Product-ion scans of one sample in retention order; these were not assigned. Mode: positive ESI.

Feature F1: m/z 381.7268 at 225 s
89.0601: 100
133.0842: 50
145.0139: 28
174.0691: 22
177.1105: 58
189.0437: 38
196.0862: 24
207.0538: 57
218.0999: 62
233.0706: 100
240.1124: 24
251.0789: 44
262.1301: 29
277.0955: 63
321.1228: 54
337.1724: 26
337.6749: 26
359.1808: 22

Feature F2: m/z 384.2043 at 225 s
89.0597: 21
133.0858: 21
144.0776: 12
177.1108: 11
384.2049: 100

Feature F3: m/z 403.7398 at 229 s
89.0582: 46
133.0867: 80
144.0773: 38
177.1135: 100

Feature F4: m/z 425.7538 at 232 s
89.0613: 44
133.0856: 100
174.0739: 37
177.1126: 89
196.0845: 33
218.1007: 76
424.2246: 31

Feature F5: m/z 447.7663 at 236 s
177.1117: 100
196.0853: 56

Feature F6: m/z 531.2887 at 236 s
89.0602: 2
133.0836: 2
177.1107: 1
221.1418: 1
261.1289: 2
349.1792: 1
393.2133: 3
437.2323: 2
481.2622: 3
493.2694: 2
506.7733: 1
525.2867: 1
528.2801: 8
528.7809: 7
529.2823: 3
529.7823: 1
531.2879: 100

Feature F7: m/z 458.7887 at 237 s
80.0545: 9
89.0594: 100
124.0807: 9
131.0714: 13
133.0864: 91
135.0970: 9
144.0750: 41
177.1109: 51
199.0921: 9
259.1163: 9
359.2415: 10

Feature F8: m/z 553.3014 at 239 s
89.0586: 1
133.0863: 3
233.0738: 1
305.1609: 1
317.1570: 1
349.1796: 1
394.2240: 1
437.2352: 2
449.2307: 2
481.2567: 1
525.3027: 1
537.2847: 1
550.2952: 5
550.7927: 5
551.3007: 2
551.7958: 2
553.3007: 100

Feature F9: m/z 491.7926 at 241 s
89.0584: 89
133.0856: 100
144.0752: 52
177.1139: 64
251.0777: 27
265.0838: 40
277.0941: 28
469.2499: 21

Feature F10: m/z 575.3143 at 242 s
89.0599: 4
133.0849: 5
177.1109: 2
305.1539: 1
349.1836: 1
437.2350: 3
481.2564: 1
482.2652: 1
493.2777: 1
516.2847: 1
525.2840: 1
537.2966: 1
538.2983: 1
572.3074: 5
572.8091: 4
573.3071: 2
575.3143: 100

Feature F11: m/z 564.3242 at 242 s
87.0452: 39
89.0604: 100
133.0882: 97
177.1157: 27
393.2078: 59
405.2076: 36
437.2397: 68
493.2657: 27
523.2798: 38
525.2922: 42

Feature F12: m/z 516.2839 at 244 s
80.9475: 3
133.0840: 4
177.1130: 7
513.2719: 4
513.7661: 4
514.2830: 3
516.2828: 100

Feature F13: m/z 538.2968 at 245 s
89.0601: 3
133.0862: 3
166.0875: 1
177.1115: 2
221.1342: 1
535.2836: 2
535.7936: 3
538.2964: 100

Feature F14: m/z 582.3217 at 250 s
89.0615: 2
133.0852: 4
144.0758: 2
177.1133: 2
193.0493: 2
558.0135: 3
579.3148: 4
579.8124: 2
582.3237: 100

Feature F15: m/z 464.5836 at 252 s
89.0593: 39
133.0853: 34
189.0428: 20
233.0705: 31
261.1317: 26
277.0959: 29
321.1248: 21
361.1855: 22
393.2133: 29
405.2090: 55
437.2342: 37
438.2466: 21
449.2371: 56
462.9094: 100

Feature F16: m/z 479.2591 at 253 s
89.0604: 15
133.0868: 8
177.1110: 7
196.0837: 4
207.0537: 9
233.0690: 7
277.0952: 5
349.1813: 5
365.1475: 4
393.2046: 5
405.2171: 8
419.2238: 4
437.2339: 6
449.2352: 8
477.2513: 26
479.2598: 100

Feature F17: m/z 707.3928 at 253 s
89.0599: 3
133.0867: 2
144.0779: 1
177.1127: 1
349.1800: 1
481.2573: 1
525.2860: 2
569.3099: 2
570.3015: 1
581.3112: 1
613.3367: 1
644.0114: 2
645.0061: 1
657.3671: 1
704.3802: 4
704.8894: 2
705.3901: 1
707.3930: 100

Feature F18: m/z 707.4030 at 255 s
87.0438: 15
89.0582: 51
117.0882: 8
131.0714: 12
133.0864: 83
145.0903: 8
155.0987: 5
175.0958: 10
177.1118: 37
221.1371: 14
704.3824: 8
707.3962: 100

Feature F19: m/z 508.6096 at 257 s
89.0592: 4
133.0849: 8
144.0774: 4
177.1111: 7
189.0446: 3
277.0943: 4
349.1805: 2
393.2086: 3
405.2091: 4
437.2386: 5
449.2321: 4
481.2605: 5
491.9274: 4
493.2654: 3
506.6046: 24
506.9379: 22
508.6084: 100

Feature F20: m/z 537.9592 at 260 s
89.0593: 5
132.9865: 3
133.0864: 3
144.0785: 3
166.0935: 3
177.1121: 3
361.1815: 3
437.2444: 4
449.2324: 3
481.2564: 3
482.2557: 2
525.2836: 7
535.3153: 4
535.9565: 27
536.2892: 7
537.9625: 100

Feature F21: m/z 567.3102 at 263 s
89.0592: 9
133.0844: 7
177.1118: 2
481.2715: 3
525.2854: 4
565.3022: 17
565.6362: 14
567.3093: 100

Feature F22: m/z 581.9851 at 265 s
133.0837: 6
525.2875: 6
579.9787: 21
580.3127: 8
581.9877: 100

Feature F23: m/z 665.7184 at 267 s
425.1567: 5
431.1800: 100
432.1789: 16
483.1274: 8
545.0837: 12
622.0294: 28
663.3391: 5

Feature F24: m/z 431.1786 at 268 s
124.9372: 16
142.9477: 1
185.1151: 4
186.1168: 1
287.0638: 13
288.0662: 2
431.1786: 100

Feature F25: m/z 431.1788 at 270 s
124.9370: 18
185.1147: 7
287.0639: 15
288.0658: 1
431.1783: 100

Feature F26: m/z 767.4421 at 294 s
199.1331: 13
377.2287: 4
767.4397: 100

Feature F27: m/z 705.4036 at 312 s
225.1494: 4
226.9495: 4
644.0116: 14
705.4059: 100

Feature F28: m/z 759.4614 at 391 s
133.0848: 3
177.1142: 2
216.9250: 3
226.9507: 2
307.2641: 10
644.0142: 2
693.4142: 2
734.4409: 2
756.4590: 2
756.9582: 2
759.4613: 100

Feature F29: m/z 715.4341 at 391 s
133.0850: 3
177.1131: 2
191.1808: 2
307.2617: 10
308.2673: 4
690.0737: 4
690.4120: 2
690.7379: 2
712.4324: 3
715.4342: 100

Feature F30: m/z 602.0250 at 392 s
89.0582: 3
307.2653: 10
308.2676: 4
393.2091: 3
557.9937: 3
600.0349: 4
602.0225: 100

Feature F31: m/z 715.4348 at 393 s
89.0632: 1
95.0841: 2
133.0836: 3
177.1136: 2
263.2374: 1
307.2634: 10
308.2697: 3
646.7218: 1
690.0784: 3
690.4013: 2
690.7471: 3
712.4249: 2
712.9155: 2
713.9267: 1
715.4348: 100

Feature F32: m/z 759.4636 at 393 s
89.0589: 1
133.0872: 3
140.0681: 1
145.0848: 1
307.2634: 10
308.2685: 3
349.1862: 1
693.4216: 3
756.9479: 1
757.4452: 2
759.4609: 100

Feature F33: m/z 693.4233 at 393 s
89.0575: 2
102.0678: 2
123.1143: 2
133.0832: 4
216.9245: 2
307.2624: 10
308.2689: 4
627.8873: 2
646.0626: 3
646.3884: 4
675.3983: 2
690.0748: 13
690.4099: 18
690.7415: 9
691.0763: 5
691.4211: 2
691.7470: 2
693.4236: 100

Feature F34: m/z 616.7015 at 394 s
125.9928: 7
177.1119: 5
269.9406: 5
274.9359: 7
288.9341: 5
289.9408: 6
311.9447: 6
331.9553: 10
351.9592: 11
393.9723: 23
413.9737: 14
415.9767: 12
455.9843: 32
475.9953: 14
477.9908: 42
540.0069: 100
558.0192: 40
616.6993: 80

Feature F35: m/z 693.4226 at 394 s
133.0879: 6
177.1131: 5
307.2624: 17
675.3933: 6
675.7343: 9
676.7332: 5
690.0793: 17
690.4099: 39
690.7433: 28
691.0756: 16
691.4114: 5
693.4214: 100

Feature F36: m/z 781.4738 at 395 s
133.0886: 3
307.2642: 9
309.2825: 3
437.1982: 4
715.9301: 3
778.9639: 3
781.4735: 100

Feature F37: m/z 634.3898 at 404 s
89.0597: 1
95.0861: 1
133.0841: 1
158.9639: 1
226.9507: 2
307.2640: 8
308.2599: 1
568.3502: 1
568.8353: 1
577.3439: 1
631.8781: 1
632.3782: 1
634.3898: 100

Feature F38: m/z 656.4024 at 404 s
95.0840: 1
166.0916: 1
307.2608: 7
308.2662: 2
590.3636: 6
590.8651: 2
591.3695: 2
653.8933: 1
656.4031: 100

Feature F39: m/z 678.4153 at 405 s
200.9483: 7
216.9223: 6
307.2639: 12
308.2672: 6
336.9255: 6
343.2193: 6
612.3818: 14
612.8790: 6
678.4152: 100

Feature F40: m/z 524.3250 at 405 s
81.0708: 3
89.0583: 1
124.0820: 1
128.9506: 1
133.0860: 3
307.2646: 8
308.2694: 2
467.2782: 1
503.9645: 1
524.3239: 100

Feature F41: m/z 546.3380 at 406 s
95.0844: 1
133.0858: 2
307.2605: 2
490.3009: 1
546.3370: 100

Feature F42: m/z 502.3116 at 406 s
95.0858: 4
123.1172: 4
307.2599: 7
371.1637: 3
502.3107: 100

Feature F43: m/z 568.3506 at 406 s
158.9651: 3
226.9524: 3
307.2633: 9
371.1627: 4
511.3041: 3
568.3497: 100

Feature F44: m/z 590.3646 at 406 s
128.9531: 2
133.0870: 2
200.9517: 2
307.2637: 8
587.3416: 3
590.3638: 100

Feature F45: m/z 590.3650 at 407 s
89.0599: 2
133.0879: 2
307.2637: 7
308.2722: 2
533.1262: 1
587.4059: 4
588.4131: 1
590.3635: 100

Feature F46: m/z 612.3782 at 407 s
89.0594: 1
128.9507: 1
133.0873: 1
284.6989: 1
307.2643: 6
612.3771: 100

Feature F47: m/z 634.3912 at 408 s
95.0859: 2
107.0840: 2
226.9487: 2
307.2600: 3
568.3493: 3
631.4319: 23
632.4406: 7
634.3901: 100

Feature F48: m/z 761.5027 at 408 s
140.0680: 4
226.9512: 3
288.9218: 1
308.2714: 1
759.4766: 1
761.5034: 100

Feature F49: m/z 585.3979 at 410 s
128.9532: 7
558.0232: 3
585.3992: 100

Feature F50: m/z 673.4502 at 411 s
158.9686: 3
200.9515: 4
227.1993: 5
550.9689: 3
671.3652: 3
673.4503: 100

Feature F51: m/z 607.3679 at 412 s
158.9664: 2
200.9523: 4
227.2000: 9
307.2669: 2
607.3661: 100

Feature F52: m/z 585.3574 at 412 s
128.9536: 2
227.2001: 11
228.2050: 3
277.0922: 1
519.3151: 1
558.0185: 1
585.3537: 100

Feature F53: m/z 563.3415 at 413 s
227.2001: 11
228.2035: 2
497.3006: 1
497.7976: 1
560.3321: 1
560.8317: 1
563.3400: 100

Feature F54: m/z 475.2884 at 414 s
89.0596: 1
133.0858: 1
227.2008: 20
228.2043: 4
475.2880: 100

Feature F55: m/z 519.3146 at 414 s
89.0601: 1
227.2002: 11
228.2016: 1
453.2735: 3
453.7788: 1
517.3066: 1
517.3727: 1
519.3140: 100

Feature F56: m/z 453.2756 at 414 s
89.0595: 1
133.0864: 1
174.0745: 1
196.0850: 1
218.1028: 1
227.2007: 28
228.2041: 5
229.2065: 1
450.2646: 1
450.7697: 1
453.2747: 100

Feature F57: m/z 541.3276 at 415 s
200.9499: 4
227.2015: 12
431.2607: 10
475.2863: 11
475.7923: 11
541.3266: 100

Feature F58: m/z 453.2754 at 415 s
89.0602: 2
95.0860: 1
133.0847: 1
139.0511: 1
152.0608: 1
161.0630: 1
174.0726: 1
189.0443: 1
196.0841: 1
207.0541: 1
227.2007: 24
228.2043: 4
453.2750: 100

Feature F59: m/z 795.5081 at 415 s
795.5083: 100

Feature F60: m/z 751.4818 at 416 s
751.4820: 100

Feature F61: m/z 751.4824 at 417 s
619.4066: 1
751.4820: 100

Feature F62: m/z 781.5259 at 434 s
158.9613: 2
226.9509: 1
304.9031: 2
781.5295: 100

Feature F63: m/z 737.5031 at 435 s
226.9499: 3
262.9244: 2
336.9234: 2
737.5021: 100

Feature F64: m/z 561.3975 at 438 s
90.9773: 4
561.3992: 100

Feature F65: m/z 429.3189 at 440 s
158.9646: 11
311.2952: 100
312.2979: 15
313.3000: 5
429.3199: 98

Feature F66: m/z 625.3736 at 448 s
393.9688: 2
455.9899: 2
475.9958: 3
477.9880: 5
540.0056: 11
541.0109: 3
558.0153: 4
622.0291: 100
623.0320: 26

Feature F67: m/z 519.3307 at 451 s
103.0738: 3
147.1016: 3
216.9226: 3
519.3319: 100

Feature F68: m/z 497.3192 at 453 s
90.9766: 3
128.9530: 3
158.9606: 3
226.9483: 2
497.3199: 100

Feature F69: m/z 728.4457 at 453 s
80.9490: 6
158.9670: 6
216.9214: 6
226.9473: 5
307.2596: 6
728.4403: 100

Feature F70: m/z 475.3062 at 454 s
64.9772: 2
89.0588: 3
200.9531: 4
473.3483: 4
475.3055: 100

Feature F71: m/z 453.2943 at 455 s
333.1858: 3
453.2926: 100

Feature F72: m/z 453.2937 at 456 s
128.9552: 4
453.2940: 100

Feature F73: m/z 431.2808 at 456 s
90.9761: 8
158.9651: 5
311.2966: 5
431.2809: 100

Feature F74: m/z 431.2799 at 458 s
90.9775: 25
158.9639: 35
226.9497: 10
311.2911: 21
431.2805: 100

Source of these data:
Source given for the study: Marine Sediment
MS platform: impact
Study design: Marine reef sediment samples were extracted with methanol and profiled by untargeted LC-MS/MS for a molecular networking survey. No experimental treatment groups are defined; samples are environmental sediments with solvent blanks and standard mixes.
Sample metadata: method: C18 RP-UHPLC, positive mode, Bruker maXis Impact; extract: 50% methanol; material: marine reef sediment
Title: SEED Sediment Samples Dec 2018
